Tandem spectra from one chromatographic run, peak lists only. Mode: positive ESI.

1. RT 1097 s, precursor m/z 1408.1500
686.7089	3
703.7628	90
704.6454	100
705.5969	20
717.6975	4
718.7050	4
886.1783	5
886.9667	61
887.8014	73
888.7297	19

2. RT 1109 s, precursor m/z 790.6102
184.0219	21
524.3829	1
526.2140	2
610.7210	1
649.5147	18
661.4742	1
730.5400	3
731.9459	7
732.5914	100
773.2709	4

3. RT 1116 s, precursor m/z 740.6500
184.0735	100
185.0524	19
186.0617	6
500.4481	1
599.6082	8
681.5184	3
711.0862	9
721.8745	2
722.7773	12
723.6385	2

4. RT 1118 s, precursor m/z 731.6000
124.9998	3
184.0737	100
185.0773	27
186.0780	11
237.0793	1

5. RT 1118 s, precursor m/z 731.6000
184.0838	100
185.1022	32
186.0979	13
237.2153	1
682.3367	11
713.6797	18

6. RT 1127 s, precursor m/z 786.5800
120.9662	3
125.0000	5
127.0043	1
164.0083	3
184.0737	100
185.0774	39
186.0781	38
187.0816	8
623.5043	3
645.4869	10

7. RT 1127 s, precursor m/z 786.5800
184.0648	100
185.0245	43
186.0614	36
187.1108	5
188.1228	1
499.4315	1
645.5117	37
646.1497	1
663.5901	3
743.5078	53

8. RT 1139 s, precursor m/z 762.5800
125.0001	4
127.0041	2
184.0738	100
185.0774	43
186.0782	44
187.0815	10
188.0824	2

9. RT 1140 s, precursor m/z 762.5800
184.0648	100
185.0652	50
186.0517	54
187.0779	14
188.1423	3
499.4754	2

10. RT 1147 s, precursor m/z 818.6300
184.0524	100
635.6865	4
677.7584	3
759.6498	22
760.7932	23
775.2574	3
780.7889	22
781.6678	5
790.7686	3
800.9711	3

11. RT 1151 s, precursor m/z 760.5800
184.0847	100
185.0591	26
186.0958	11

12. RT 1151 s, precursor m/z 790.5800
184.0932	100
478.4646	3
502.3674	5
504.4082	4
550.3892	12
605.6331	19
649.6330	24
650.7085	3
662.7247	8
731.5104	2

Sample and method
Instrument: LTQ Velos ETD
Preparation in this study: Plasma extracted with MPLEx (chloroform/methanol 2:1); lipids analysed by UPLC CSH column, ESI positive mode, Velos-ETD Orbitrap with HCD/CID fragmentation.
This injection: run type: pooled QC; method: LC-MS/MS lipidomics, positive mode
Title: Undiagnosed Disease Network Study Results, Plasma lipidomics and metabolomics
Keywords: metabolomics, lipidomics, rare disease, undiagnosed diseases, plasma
